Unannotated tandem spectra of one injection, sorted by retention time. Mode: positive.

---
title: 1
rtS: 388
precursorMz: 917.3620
peaks:
  337.1069: 79
  435.0497: 139
  453.0718: 68
  603.2426: 589
  604.2468: 443
  605.2437: 155
  606.2709: 51
  621.2528: 999
  622.2608: 611
  623.2586: 428

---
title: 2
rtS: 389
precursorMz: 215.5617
peaks:
  77.0466: 111
  105.0338: 999
  147.9881: 128
  160.9927: 555
  161.9965: 153
  165.9944: 75
  179.0010: 673
  184.0016: 248
  197.0107: 694
  202.0160: 191

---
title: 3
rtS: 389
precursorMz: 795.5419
peaks:
  177.1131: 49
  221.1395: 74
  334.0915: 69
  371.2374: 50
  479.3081: 50
  481.2057: 169
  483.2167: 62
  737.2894: 62
  793.4789: 56
  795.5432: 999

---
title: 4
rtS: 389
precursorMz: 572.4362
peaks:
  105.0351: 66
  133.0858: 50
  149.0581: 200
  261.1090: 460
  262.1121: 59
  337.1034: 999
  338.1111: 140

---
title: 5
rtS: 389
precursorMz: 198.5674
peaks:
  77.0375: 182
  101.0308: 124
  105.0324: 999
  137.0495: 110
  163.0208: 334
  173.0157: 246
  181.0394: 164
  182.0338: 344
  182.9997: 203
  183.0310: 245

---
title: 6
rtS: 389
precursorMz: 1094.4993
peaks:
  337.1055: 999
  338.1078: 586
  537.2814: 473
  597.2974: 762
  598.3096: 493
  657.3241: 878
  717.3480: 465
  897.4231: 627
  957.4216: 630
  1017.4613: 427

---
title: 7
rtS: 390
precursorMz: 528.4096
peaks:
  105.0284: 224
  149.0574: 465
  301.0923: 389
  305.0941: 181
  319.1028: 486
  334.0956: 189
  371.1577: 272
  475.1042: 230
  525.1705: 999
  526.1797: 668

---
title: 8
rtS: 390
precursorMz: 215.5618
peaks:
  95.0483: 62
  105.0338: 999
  138.0799: 52
  147.9842: 91
  160.9905: 432
  178.9996: 426
  180.0044: 58
  184.0073: 63
  197.0120: 453
  202.0086: 75

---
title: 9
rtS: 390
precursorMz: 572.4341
peaks:
  149.0592: 122
  261.1083: 528
  262.1123: 51
  313.2805: 46
  337.1025: 999
  338.1075: 85

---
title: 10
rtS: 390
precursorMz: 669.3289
peaks:
  337.1033: 191
  338.1066: 96
  353.0766: 735
  354.0796: 94
  355.0810: 94
  355.2146: 315
  373.2253: 999
  374.2273: 200
  391.2364: 345
  669.3300: 243

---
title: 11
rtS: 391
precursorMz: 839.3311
peaks:
  149.0608: 123
  337.1010: 131
  357.2429: 91
  525.0770: 74
  525.2111: 999
  526.2175: 378
  529.0325: 109
  543.2319: 195
  544.2227: 131
  837.4861: 75

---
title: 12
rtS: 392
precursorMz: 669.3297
peaks:
  337.1041: 296
  353.0781: 285
  355.2147: 281
  357.1903: 71
  373.2250: 999
  374.2260: 173
  391.2345: 392
  392.2357: 71
  399.0771: 67
  669.3286: 256

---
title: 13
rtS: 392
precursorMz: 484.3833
peaks:
  105.0329: 484
  149.0588: 999
  150.0623: 131
  326.1057: 214
  329.0854: 98
  355.1009: 243
  356.1041: 83
  459.1258: 422
  460.1286: 182
  461.1295: 132

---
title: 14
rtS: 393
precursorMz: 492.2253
peaks:
  105.0329: 224
  149.0593: 378
  274.0942: 129
  326.1034: 82
  334.0946: 999
  335.0973: 189
  459.1270: 72
  475.1043: 222
  489.3388: 365
  490.3405: 230

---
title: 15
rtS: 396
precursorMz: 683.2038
peaks:
  149.0589: 101
  233.0768: 999
  337.1028: 441
  338.1069: 143
  353.1000: 923
  354.0990: 119
  365.1330: 646
  366.1383: 453
  387.0752: 346
  405.0830: 162

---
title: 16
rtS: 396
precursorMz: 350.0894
peaks:
  105.0341: 157
  106.0376: 70
  113.0221: 55
  121.0282: 427
  149.0592: 568
  165.0543: 519
  230.0678: 135
  233.0771: 999
  285.0651: 73
  335.2831: 52

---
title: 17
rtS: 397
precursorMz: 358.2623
peaks:
  105.0332: 692
  151.0489: 280
  163.0749: 357
  187.0072: 270
  205.0171: 999
  233.0844: 246
  249.0578: 252
  277.0368: 212
  297.0830: 185
  358.2625: 408

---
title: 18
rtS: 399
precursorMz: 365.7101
peaks:
  192.9993: 186
  213.0439: 182
  231.0480: 221
  233.0680: 203
  249.0631: 999
  267.0744: 439
  287.1126: 160
  293.0160: 196
  305.1262: 441
  331.0655: 177

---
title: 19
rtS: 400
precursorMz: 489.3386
peaks:
  149.0557: 97
  251.1562: 47
  253.1328: 44
  261.1093: 999
  261.1498: 60
  261.1710: 47
  262.1113: 269
  351.1895: 55
  487.3044: 51
  489.3385: 921

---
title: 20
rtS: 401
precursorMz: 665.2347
peaks:
  337.1024: 661
  338.1078: 122
  351.1189: 999
  352.1218: 179

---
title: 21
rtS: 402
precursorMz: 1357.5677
peaks:
  332.2145: 44
  337.0982: 65
  338.0999: 61
  351.1223: 39
  856.4120: 56
  915.4502: 49
  1003.4945: 37
  1353.6549: 56
  1354.6139: 55
  1357.5736: 999

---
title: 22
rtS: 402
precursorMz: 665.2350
peaks:
  337.1031: 621
  338.1063: 123
  351.1192: 999
  352.1216: 186

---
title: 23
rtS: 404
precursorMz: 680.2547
peaks:
  337.1044: 74
  351.1199: 999
  352.1229: 201
  365.1344: 132

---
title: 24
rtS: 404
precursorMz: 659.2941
peaks:
  149.0599: 110
  163.0763: 61
  289.1168: 65
  337.1017: 101
  345.1784: 999
  346.1811: 169

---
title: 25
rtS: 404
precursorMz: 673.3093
peaks:
  163.0742: 67
  289.1172: 75
  345.1781: 999
  346.1801: 185
  351.1195: 197

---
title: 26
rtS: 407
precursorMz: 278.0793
peaks:
  105.0322: 999
  105.0763: 169
  145.0168: 221
  149.0592: 421
  160.9931: 271
  163.0284: 272
  179.0031: 320
  181.0372: 390
  215.0212: 720
  267.0524: 175

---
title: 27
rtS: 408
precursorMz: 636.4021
peaks:
  133.0854: 999
  165.0902: 233
  177.1114: 839
  210.1149: 211
  221.1381: 302
  247.2040: 379
  291.2297: 613
  319.2239: 320
  451.2290: 277
  495.2580: 208

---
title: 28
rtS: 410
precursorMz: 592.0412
peaks:
  121.0643: 83
  133.0849: 365
  177.1121: 257
  221.1367: 156
  247.2047: 143
  291.2301: 216
  307.0916: 999
  308.0957: 191
  407.2026: 116
  451.2291: 111

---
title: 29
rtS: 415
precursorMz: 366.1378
peaks:
  100.9893: 153
  105.0328: 566
  106.0362: 84
  107.0467: 74
  107.0836: 77
  148.1186: 95
  165.1262: 72
  223.0110: 70
  273.3443: 71
  366.1376: 999

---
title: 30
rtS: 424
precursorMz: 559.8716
peaks:
  89.0583: 222
  121.0640: 343
  133.0856: 999
  163.0740: 258
  165.0904: 361
  177.1110: 681
  209.1170: 264
  247.2047: 761
  291.2303: 586
  386.0951: 289

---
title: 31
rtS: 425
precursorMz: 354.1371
peaks:
  105.0330: 999
  106.0373: 52
  163.0747: 481
  164.0782: 60
  199.0444: 149
  239.0754: 67
  303.0700: 83
  325.0919: 50
  343.1004: 103

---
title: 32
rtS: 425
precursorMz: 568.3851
peaks:
  121.0654: 122
  133.0850: 357
  149.0590: 999
  150.0633: 144
  165.0901: 144
  177.1116: 414
  193.0853: 510
  221.1355: 133
  247.2050: 330
  291.2318: 345

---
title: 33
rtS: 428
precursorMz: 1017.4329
peaks:
  675.2852: 999
  676.2883: 362
  677.2910: 121
  679.3521: 62
  693.2958: 101
  694.2960: 43

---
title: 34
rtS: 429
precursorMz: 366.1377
peaks:
  105.0346: 819
  107.0402: 101
  163.0794: 108
  164.0794: 131
  182.9941: 99
  186.9894: 77
  210.9867: 89
  219.0129: 238
  243.0966: 625
  366.1372: 999

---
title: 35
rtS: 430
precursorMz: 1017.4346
peaks:
  365.1298: 41
  675.2864: 999
  676.2875: 404
  677.2882: 148
  679.3502: 100
  693.2978: 79
  1015.6638: 51

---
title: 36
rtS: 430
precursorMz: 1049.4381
peaks:
  707.2903: 999
  708.2946: 438
  709.2968: 136
  725.3004: 153
  726.3063: 87

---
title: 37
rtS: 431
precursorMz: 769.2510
peaks:
  133.0849: 48
  365.1319: 80
  381.0959: 41
  399.1078: 106
  427.1039: 999
  428.1070: 226
  429.1094: 54
  445.1160: 472
  446.1182: 124
  767.5117: 49

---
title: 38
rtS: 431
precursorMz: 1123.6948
peaks:
  133.0854: 48
  299.1801: 35
  337.1945: 32
  365.1357: 68
  485.0810: 61
  784.3376: 42
  1118.7296: 50
  1119.7502: 87
  1120.7490: 95
  1123.6952: 999

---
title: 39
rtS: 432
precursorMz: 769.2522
peaks:
  133.0860: 107
  291.2303: 123
  365.1342: 116
  399.1125: 122
  427.1035: 999
  428.1076: 184
  429.1096: 63
  445.1155: 513
  446.1168: 140
  766.5294: 58

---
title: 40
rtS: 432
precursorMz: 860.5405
peaks:
  89.0604: 23
  133.0825: 35
  221.1438: 27
  365.1397: 24
  517.3874: 23
  630.2858: 21
  707.2925: 34
  856.5827: 22
  857.5253: 23
  860.5416: 999

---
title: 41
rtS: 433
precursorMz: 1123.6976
peaks:
  365.1336: 151
  366.1330: 85
  485.0695: 125
  503.0966: 103
  733.3936: 82
  1118.7537: 95
  1119.7230: 98
  1120.7546: 186
  1121.7588: 93
  1123.7020: 999

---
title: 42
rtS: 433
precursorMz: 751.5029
peaks:
  89.0594: 210
  133.0847: 308
  177.1123: 193
  291.2301: 167
  305.2466: 154
  409.1635: 472
  411.1278: 999
  412.1299: 224
  749.5001: 473
  751.5140: 806

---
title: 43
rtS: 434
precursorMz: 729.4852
peaks:
  133.0857: 108
  177.1109: 115
  305.2475: 60
  365.1344: 83
  383.1053: 45
  727.4582: 999

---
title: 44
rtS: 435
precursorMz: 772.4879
peaks:
  89.0599: 60
  133.0853: 50
  177.1163: 61
  184.0720: 54
  365.1355: 180
  427.1037: 271
  428.1095: 101
  445.1155: 127
  471.1312: 46
  772.4875: 999

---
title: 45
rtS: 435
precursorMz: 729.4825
peaks:
  133.0852: 79
  177.1118: 42
  727.4573: 999

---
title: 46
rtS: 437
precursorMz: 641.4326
peaks:
  133.0848: 152
  177.1105: 95
  221.1369: 45
  261.2191: 73
  305.2425: 90
  344.2237: 44
  365.1353: 929
  366.1372: 174
  639.4052: 999

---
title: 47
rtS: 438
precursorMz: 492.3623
peaks:
  89.0579: 221
  133.0852: 999
  163.0775: 145
  177.1100: 459
  221.1371: 340
  283.1743: 121
  309.1866: 113
  371.2418: 98
  427.3636: 83
  489.3070: 101

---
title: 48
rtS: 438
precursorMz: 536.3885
peaks:
  89.0599: 257
  133.0853: 999
  149.0567: 124
  163.0737: 407
  175.0953: 137
  177.1108: 518
  221.1367: 203
  241.2091: 197
  315.2877: 143
  362.1255: 384

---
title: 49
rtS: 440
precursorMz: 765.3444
peaks:
  365.1346: 999
  366.1381: 218
  423.1975: 412
  424.2009: 71

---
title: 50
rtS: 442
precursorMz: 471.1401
peaks:
  89.0608: 91
  105.0331: 230
  133.0836: 173
  149.0593: 429
  205.0485: 63
  223.0578: 92
  251.0542: 120
  261.1034: 56
  289.1642: 60
  471.1401: 999

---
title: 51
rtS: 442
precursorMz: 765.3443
peaks:
  291.2303: 46
  365.1351: 999
  366.1385: 186
  423.1970: 461
  424.1970: 76

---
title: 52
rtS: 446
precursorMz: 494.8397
peaks:
  89.0610: 307
  133.0851: 999
  144.0749: 162
  177.1113: 534
  221.1365: 338
  241.2166: 129
  283.1750: 148
  289.1619: 114
  333.1861: 146
  377.2209: 133

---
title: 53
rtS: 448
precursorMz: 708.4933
peaks:
  365.1349: 410
  366.1373: 94
  708.4933: 999

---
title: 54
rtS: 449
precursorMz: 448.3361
peaks:
  89.0604: 386
  131.0683: 112
  133.0851: 999
  177.1105: 660
  221.1370: 103
  333.1876: 173
  375.1988: 129
  433.1900: 104
  437.2386: 157
  445.3416: 238

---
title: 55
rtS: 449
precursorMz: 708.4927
peaks:
  365.1340: 277
  366.1389: 72
  708.4925: 999

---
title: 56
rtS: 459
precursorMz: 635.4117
peaks:
  184.0733: 11
  219.1150: 15
  328.3226: 14
  337.1018: 49
  338.1093: 15
  453.7953: 11
  591.3780: 21
  632.4231: 20
  633.4155: 125
  635.4101: 999

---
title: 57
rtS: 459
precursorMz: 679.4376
peaks:
  184.0740: 35
  337.1015: 212
  338.1046: 32
  365.1333: 377
  366.1357: 93
  367.1393: 27
  498.3799: 22
  635.4020: 46
  677.4394: 170
  679.4367: 999

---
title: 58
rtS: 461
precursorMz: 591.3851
peaks:
  133.0847: 10
  163.0741: 10
  235.0116: 12
  411.3543: 16
  532.4032: 11
  547.3479: 27
  589.2435: 11
  589.3928: 174
  589.4376: 100
  591.3838: 999

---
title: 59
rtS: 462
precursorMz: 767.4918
peaks:
  149.0559: 17
  184.0726: 28
  189.1259: 15
  365.1309: 26
  425.2118: 27
  449.2428: 19
  723.4514: 34
  765.4389: 17
  765.5275: 203
  767.4902: 999

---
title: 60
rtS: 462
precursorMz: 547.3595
peaks:
  131.0497: 34
  164.9151: 37
  207.0572: 45
  233.0680: 39
  261.1122: 47
  337.1027: 129
  487.3661: 41
  503.3200: 39
  545.3679: 408
  547.3593: 999

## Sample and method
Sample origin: Homo sapiens
Instrument: maXis
Study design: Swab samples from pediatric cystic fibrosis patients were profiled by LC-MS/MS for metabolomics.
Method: maXis LC-MS/MS
Clinical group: pediatric cystic fibrosis
Data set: Pediatric CF samples
Keywords: Cystic fibrosis, pediatric
Repository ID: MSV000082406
